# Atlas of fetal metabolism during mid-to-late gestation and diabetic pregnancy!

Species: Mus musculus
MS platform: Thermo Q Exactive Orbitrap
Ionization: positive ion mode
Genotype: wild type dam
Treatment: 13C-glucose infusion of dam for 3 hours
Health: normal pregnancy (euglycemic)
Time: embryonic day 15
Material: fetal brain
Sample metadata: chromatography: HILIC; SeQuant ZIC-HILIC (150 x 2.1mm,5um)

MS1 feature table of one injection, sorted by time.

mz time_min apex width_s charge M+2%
188.0915 5.56 2.7e4 31 - -
196.0632 5.56 2.7e4 13 - -
130.0657 5.56 2.5e4 16 - -
272.0886 5.56 2.2e4 16 - -
173.0806 5.56 2.2e4 50 - -
429.2441 5.56 2.2e4 34 - -
277.0846 5.56 1.7e4 16 - -
171.0530 5.56 1.3e4 38 - -
212.0135 5.62 1.6e5 38 - -
267.0580 5.62 1.5e5 25 1 -
194.1019 5.62 1.4e5 28 - -
84.0813 5.62 1.3e5 22 - -
269.1348 5.62 1.3e5 13 - -
212.1052 5.62 1.2e5 22 - -
395.1412 5.62 1.1e5 19 - -
368.2169 5.62 5.7e4 19 - -
300.1909 5.62 4.9e4 19 - -
255.1196 5.62 4.4e4 22 - -
170.0327 5.62 4.2e4 16 - -
212.1154 5.62 3.5e4 32 - -
162.0498 5.62 2.8e4 16 - -
352.1699 5.62 2.7e4 16 - -
288.2022 5.62 2.5e4 22 - -
319.1128 5.62 2.5e4 19 - -
482.1539 5.62 2.4e4 16 - -
235.0919 5.62 2.4e4 22 - -
477.1614 5.62 2.4e4 35 - -
351.1753 5.62 2.2e4 16 - -
384.1783 5.62 2.0e4 13 - -
215.1023 5.62 1.7e4 34 - -
281.1349 5.67 1.4e5 19 1 -
130.1248 5.67 1.1e5 25 - -
130.0828 5.67 6.4e4 22 - -
216.1226 5.67 4.9e4 31 - -
171.0895 5.67 4.9e4 31 - -
786.1617 5.67 4.2e4 28 - -
244.1283 5.67 3.9e4 35 - -
203.1022 5.67 3.4e4 50 - -
257.0736 5.67 3.1e4 28 - -
212.1384 5.67 2.8e4 25 - -
478.1454 5.67 2.3e4 19 - -
104.0821 5.67 1.8e4 47 - -
233.1491 5.67 1.3e4 16 - -
138.0548 5.72 2.1e5 19 - -
130.1007 5.72 4.5e4 22 - -
192.1227 5.72 3.8e4 25 - -
170.1524 5.72 3.4e4 13 - -
413.1764 5.72 3.3e4 16 - -
359.1549 5.78 2.0e5 19 - -
166.0720 5.78 1.6e5 28 - -
245.1489 5.78 1.4e5 19 - -
316.1147 5.78 5.4e4 22 - -
170.0672 5.78 3.4e4 22 - -
174.0384 5.83 9.2e4 28 - -
381.1789 5.83 4.8e4 25 - -
170.1499 5.83 3.8e4 22 - -
190.0121 5.83 3.3e4 22 - -
115.0504 5.88 2.2e5 29 - -
160.0965 5.88 2.0e5 29 - -
253.1153 5.88 1.1e5 22 - -
245.1238 5.88 5.5e4 13 - -
209.0683 5.88 2.9e4 32 - -
416.0267 5.88 2.8e4 22 - -
224.0582 5.88 2.7e4 16 - -
193.1333 5.88 2.7e4 60 - -
350.1546 5.88 2.6e4 13 - -
207.1236 5.88 2.3e4 57 - -
117.0874 5.93 2.2e5 22 - -
154.0262 5.93 8.8e4 25 - -
160.0342 5.93 7.5e4 31 - -
498.2791 5.93 7.4e4 25 - -
211.1050 5.93 6.4e4 16 - -
420.3178 5.93 5.4e4 299 - -
232.1305 5.93 5.1e4 19 - -
152.0706 5.93 4.6e4 19 - -
155.0424 5.93 3.6e4 16 - -
70.0812 5.93 2.2e4 16 - -
354.2010 5.99 1.9e5 31 1 -
250.0503 5.99 1.9e5 41 - -
387.1419 5.99 1.6e5 19 - -
147.0436 5.99 1.4e5 19 - -
286.1751 5.99 1.4e5 28 1 -
204.0627 5.99 1.2e5 19 - -
309.1466 5.99 1.2e5 31 - -
234.1432 5.99 1.2e5 22 - -
297.1437 5.99 1.1e5 22 - -
371.1116 5.99 1.1e5 25 - -
226.0445 5.99 1.1e5 25 - -
254.1229 5.99 9.6e4 25 - -
235.0799 5.99 7.2e4 79 - -
279.1003 5.99 6.9e4 19 - -
182.1071 5.99 6.5e4 22 - -
182.1455 5.99 6.0e4 25 - -
220.0367 5.99 5.8e4 13 - -
313.1511 5.99 5.5e4 16 - -
350.1006 5.99 5.3e4 13 - -
227.1384 5.99 4.9e4 19 - -
90.0554 5.99 4.1e4 35 - -
445.1639 5.99 3.6e4 31 - -
123.0442 6.04 9.6e4 22 - -
219.1333 6.04 9.6e4 44 - -
231.1706 6.04 7.7e4 19 - -
393.1677 6.04 6.6e4 34 - -
284.0979 6.04 5.3e4 28 - -
231.0935 6.04 3.8e4 16 - -
174.1484 6.04 3.1e4 19 - -
188.0347 6.09 1.5e5 19 - -
229.1541 6.09 1.3e5 25 - -
117.0399 6.09 1.3e5 34 - -
158.0922 6.09 8.5e4 22 - -
182.0529 6.09 5.4e4 22 - -
231.0389 6.09 3.3e4 22 - -
70.0637 6.09 2.5e4 35 - -
116.0776 6.15 1.5e5 12 - -
162.0694 6.15 6.1e4 18 - -
369.2118 6.15 5.3e4 25 - -
182.0147 6.15 4.8e4 22 - -
160.1392 6.20 2.0e5 15 - -
116.0968 6.20 7.5e4 34 - -
123.0404 6.20 6.8e4 57 - -
247.1284 6.20 6.2e4 31 - -
117.1083 6.20 3.9e4 22 - -
203.1388 6.25 1.8e5 25 - -
160.1569 6.25 1.7e5 18 - -
160.1124 6.25 1.7e5 19 - -
157.0970 6.25 7.9e4 47 - -
160.1063 6.25 7.2e4 12 - -
364.1158 6.25 6.7e4 15 - -
154.0441 6.25 4.6e4 139 - -
160.1103 6.30 2.0e5 25 - -
160.1399 6.30 1.8e5 15 - -
213.0631 6.30 1.0e5 22 - -
160.1245 6.30 9.9e4 25 - -
161.1301 6.30 9.3e4 25 - -
407.1092 6.30 8.6e4 22 - -
117.0774 6.30 6.7e4 22 - -
175.0817 6.30 5.9e4 16 - -
175.0467 6.30 5.9e4 19 - -
102.0915 6.30 4.5e4 44 - -
70.0639 6.30 4.0e4 38 - -
158.1538 6.30 3.3e4 41 - -
85.0273 6.30 2.8e4 15 - -
83.0608 6.30 2.6e4 47 - -
276.1436 6.35 4.4e4 16 - -
112.0759 6.35 4.2e4 22 - -
235.1172 6.35 3.4e4 53 - -
269.0389 6.40 1.2e5 19 - -
183.0430 6.40 7.8e4 25 - -
148.0424 6.40 7.0e4 25 - -
230.0421 6.40 7.0e4 13 - -
175.1698 6.40 5.1e4 16 - -
204.0863 6.40 4.6e4 32 - -
218.1020 6.40 4.5e4 22 - -
276.1952 6.40 4.3e4 16 - -
166.1073 6.40 3.6e4 51 - -
228.1073 6.40 3.4e4 38 - -
262.1279 6.45 8.0e4 19 - -
144.1016 6.45 5.9e4 22 - -
139.0177 6.45 5.3e4 60 - -
236.1496 6.45 4.1e4 13 - -
171.0894 6.45 3.8e4 16 - -
330.1690 6.45 3.7e4 45 - -
275.1344 6.45 3.7e4 13 - -
279.1179 6.45 3.7e4 16 - -
254.0690 6.45 3.3e4 19 - -
180.0865 6.51 1.1e5 19 - -
204.0774 6.51 9.9e4 26 - -
203.0523 6.51 8.1e4 16 - -
168.0763 6.51 7.3e4 19 - -
342.2014 6.51 6.4e4 23 - -
413.0961 6.51 5.3e4 16 - -
259.0919 6.51 4.1e4 16 - -
170.1167 6.51 3.6e4 29 - -
104.0427 6.51 3.4e4 13 - -
104.0823 6.51 3.3e4 32 - -
170.0329 6.51 3.0e4 13 - -
156.1019 6.51 2.2e4 25 - -
344.0879 6.56 2.2e5 23 1 -
192.0499 6.56 1.6e5 26 - -
203.0740 6.56 1.2e5 23 - -
256.1648 6.56 9.6e4 57 - -
225.0712 6.56 9.1e4 29 - -
210.0606 6.56 5.8e4 19 - -
248.1123 6.56 5.2e4 23 - -
330.1286 6.56 4.8e4 19 - -
220.0634 6.56 3.7e4 16 - -
158.0811 6.56 3.4e4 45 - -
208.0449 6.56 2.7e4 19 - -
166.0973 6.56 2.6e4 26 - -
209.0765 6.56 2.3e4 32 - -
170.1511 6.56 2.3e4 23 - -
100.0759 6.56 2.3e4 38 - -
118.1002 6.56 2.0e4 19 - -
173.0807 6.56 2.0e4 29 - -
205.0856 6.56 1.8e4 32 - -
241.1289 6.62 1.5e5 23 - -
332.0745 6.62 1.4e5 19 - -
440.2047 6.62 7.5e4 73 - -
240.1418 6.62 6.2e4 42 - -
350.1008 6.62 4.0e4 19 - -
533.1933 6.62 3.8e4 16 - -
190.0818 6.62 3.7e4 16 - -
351.1574 6.62 3.5e4 13 - -
360.0615 6.62 3.3e4 19 - -
282.1177 6.62 3.2e4 25 - -
360.1391 6.62 2.6e4 19 - -
188.1279 6.62 2.5e4 29 - -
487.2120 6.62 2.2e4 13 - -
252.1072 6.62 2.1e4 19 - -
159.0763 6.62 2.0e4 13 - -
189.1061 6.62 1.8e4 22 - -
120.0793 6.67 2.1e5 16 - -
574.0932 6.67 1.1e5 19 1 -
204.0975 6.67 1.0e5 26 - -
219.0971 6.67 9.6e4 32 1 -
111.0554 6.67 5.3e4 247 - -
195.0874 6.67 4.9e4 38 - -
209.0683 6.67 3.8e4 41 - -
277.0886 6.67 3.4e4 19 - -
200.1126 6.67 2.8e4 26 - -
375.1164 6.67 2.7e4 13 - -
372.0827 6.67 2.0e4 16 - -
274.1754 6.67 1.5e4 19 - -
112.0508 6.67 1.5e4 22 - -
212.0862 6.72 1.6e5 29 - -
164.0291 6.72 1.5e5 19 - -
212.1738 6.72 1.2e5 29 - -
120.0844 6.72 1.1e5 12 - -
244.0480 6.72 9.9e4 22 - -
211.0879 6.72 9.0e4 22 - -
314.0837 6.72 6.8e4 16 - -
363.1056 6.72 6.7e4 12 - -
176.1278 6.72 6.1e4 22 - -
266.0297 6.72 5.2e4 19 - -
292.1019 6.72 5.1e4 22 - -
194.0655 6.72 4.3e4 22 - -
385.0875 6.72 4.2e4 12 - -
212.0544 6.72 4.1e4 29 - -
260.1711 6.72 4.0e4 22 - -
382.1994 6.72 3.1e4 22 - -
327.1026 6.72 2.7e4 16 - -
265.1023 6.72 2.6e4 12 - -
374.1646 6.72 2.4e4 16 - -
221.0418 6.72 2.4e4 16 - -
208.0779 6.72 2.2e4 19 - -
401.1756 6.72 2.1e4 26 - -
429.1575 6.72 1.9e4 16 - -
224.0524 6.72 1.8e4 19 - -
345.1678 6.72 1.8e4 13 - -
406.1310 6.78 2.0e5 22 1 -
310.1123 6.78 1.6e5 19 1 -
120.0712 6.78 1.6e5 22 - -
213.0939 6.78 1.2e5 38 - -
198.0426 6.78 1.1e5 22 - -
503.2072 6.78 1.0e5 19 1 -
205.1179 6.78 9.9e4 22 - -
193.0944 6.78 9.3e4 29 - -
384.1487 6.78 9.0e4 29 - -
332.0942 6.78 8.0e4 19 - -
216.0474 6.78 7.2e4 16 - -
380.1504 6.78 7.0e4 12 - -
274.0914 6.78 6.6e4 22 - -
429.1702 6.78 6.5e4 16 - -
396.1279 6.78 6.1e4 12 - -
176.0913 6.78 5.9e4 79 - -
208.0635 6.78 5.8e4 26 - -
117.0660 6.78 4.3e4 26 - -
302.1436 6.78 4.2e4 19 - -
316.1610 6.78 4.1e4 38 - -
323.9975 6.78 4.1e4 12 - -
411.1598 6.78 4.1e4 16 - -
760.5827 6.78 4.0e4 38 1 -
155.0424 6.78 3.8e4 16 - -
346.1235 6.78 3.4e4 16 - -
487.2781 6.78 3.4e4 19 - -
313.1231 6.78 3.4e4 22 - -
228.1225 6.78 3.2e4 38 - -
502.2746 6.78 3.1e4 19 - -
178.0708 6.78 3.1e4 26 - -
423.1817 6.78 3.1e4 29 - -
441.1536 6.78 2.9e4 19 - -
402.1323 6.78 2.1e4 12 - -
230.0267 6.78 2.1e4 19 - -
304.1495 6.78 2.0e4 19 - -
439.2094 6.78 1.8e4 29 - -
219.0470 6.83 2.2e5 13 - -
212.0134 6.83 2.1e5 35 - -
212.1777 6.83 1.9e5 35 - -
358.1962 6.83 1.6e5 22 1 -
212.1052 6.83 1.5e5 38 - -
189.0866 6.83 1.3e5 25 - -
312.1157 6.83 1.1e5 16 - -
239.1231 6.83 1.1e5 16 - -
148.0601 6.83 9.7e4 25 - -
233.0625 6.83 8.6e4 19 - -
84.0449 6.83 8.0e4 22 - -
174.0758 6.83 7.8e4 22 - -
181.0329 6.83 6.7e4 13 - -
245.1126 6.83 5.1e4 32 - -
236.0726 6.83 4.7e4 19 - -
102.0280 6.83 4.2e4 19 - -
422.1048 6.83 3.9e4 26 - -
232.0424 6.83 3.8e4 26 - -
732.5513 6.83 3.8e4 32 - -
212.0779 6.83 3.7e4 22 - -
308.0902 6.83 3.2e4 29 - -
373.2071 6.83 3.1e4 16 - -
432.2354 6.83 3.0e4 29 - -
213.0841 6.83 3.0e4 12 - -
187.1074 6.83 2.8e4 19 - -
186.1234 6.83 2.0e4 19 - -
158.0212 6.83 2.0e4 12 - -
226.0792 6.83 1.8e4 13 - -
212.0626 6.88 2.0e5 13 - -
212.1305 6.88 1.6e5 16 - -
120.0481 6.88 1.6e5 22 - -
360.1489 6.88 1.5e5 16 - -
120.0831 6.88 1.5e5 13 - -
120.0590 6.88 1.5e5 19 - -
120.0729 6.88 1.2e5 16 - -
120.0570 6.88 9.7e4 22 - -
401.2133 6.88 9.3e4 19 - -
383.0856 6.88 9.2e4 22 - -
212.1113 6.88 7.9e4 29 - -
279.0468 6.88 7.0e4 13 - -
212.0514 6.88 5.8e4 32 - -
212.1356 6.88 5.4e4 26 - -
231.0971 6.88 4.5e4 22 - -
218.1494 6.88 4.4e4 13 - -
212.1158 6.88 4.3e4 32 - -
146.1649 6.88 4.1e4 45 - -
311.1075 6.88 3.6e4 29 - -
302.1337 6.88 3.2e4 19 - -
266.1227 6.88 3.1e4 32 - -
290.1702 6.88 2.8e4 16 - -
502.1432 6.88 2.6e4 13 - -
128.0706 6.88 2.4e4 26 - -
247.1093 6.88 2.0e4 13 - -
171.1373 6.88 1.9e4 26 - -
210.0968 6.88 1.7e4 29 - -
231.1236 6.88 1.3e4 29 - -
523.0468 6.93 1.5e5 16 - -
233.1126 6.93 4.7e4 22 - -
168.0686 6.93 3.1e4 35 - -
620.1227 6.99 1.9e5 13 - -
219.1334 6.99 1.2e5 16 - -
223.0807 6.99 8.5e4 16 - -
250.1495 6.99 7.2e4 19 - -
144.9819 6.99 6.6e4 22 - -
328.1132 6.99 6.4e4 16 - -
370.0935 6.99 6.0e4 13 - -
188.1027 6.99 4.5e4 22 - -
174.0870 7.04 1.5e5 16 - -
385.1527 7.04 1.3e5 10 - -
280.0912 7.04 1.1e5 16 - -
86.0605 7.04 9.0e4 47 - -
157.0798 7.04 8.1e4 19 - -
337.1092 7.04 6.1e4 13 - -
229.0849 7.04 5.4e4 15 - -
184.0729 7.09 2.0e5 15 - -
104.1072 7.09 1.5e5 15 - -
520.0860 7.09 1.0e5 12 - -
126.0403 7.09 9.4e4 9 - -
98.9835 7.09 8.9e4 12 - -
440.0597 7.09 7.9e4 13 - -
71.0728 7.09 5.0e4 15 - -
258.1373 7.14 1.7e5 15 - -
283.1095 7.14 1.7e5 12 - -
126.0019 7.14 1.3e5 15 - -
126.0282 7.14 1.3e5 18 - -
876.1075 7.14 1.0e5 12 - -
86.0959 7.14 7.4e4 12 - -
127.0190 7.19 2.3e5 21 - -
258.0833 7.19 1.3e5 18 - -
110.0073 7.19 1.1e5 18 - -
751.0924 7.19 7.1e4 15 - -
126.0151 7.24 2.2e5 15 - -
340.0831 7.24 1.1e5 15 - -
91.2858 7.24 1.0e5 15 - -
507.1196 7.29 1.7e5 12 - -
598.0975 7.29 1.7e5 21 - -
90.0326 7.29 1.4e5 24 - -
263.0339 7.29 1.4e5 12 - -
90.0460 7.29 8.8e4 27 - -
257.0907 7.34 2.0e5 18 - -
522.1187 7.34 1.3e5 24 - -
249.1551 7.34 1.3e5 30 - -
90.0777 7.34 1.3e5 30 - -
351.0792 7.34 1.3e5 24 - -
90.0647 7.34 7.9e4 30 - -
272.0903 7.39 1.4e5 24 - -
669.1301 7.39 8.9e4 16 - -
123.0554 7.44 2.1e5 28 - -
325.1531 7.44 1.5e5 28 - -
479.1387 7.44 1.4e5 19 - -
87.0557 7.44 1.1e5 22 - -
115.0501 7.44 9.2e4 30 - -
112.0228 7.50 1.3e5 16 - -
101.0712 7.55 1.5e5 31 - -
169.0579 7.60 2.0e5 15 - -
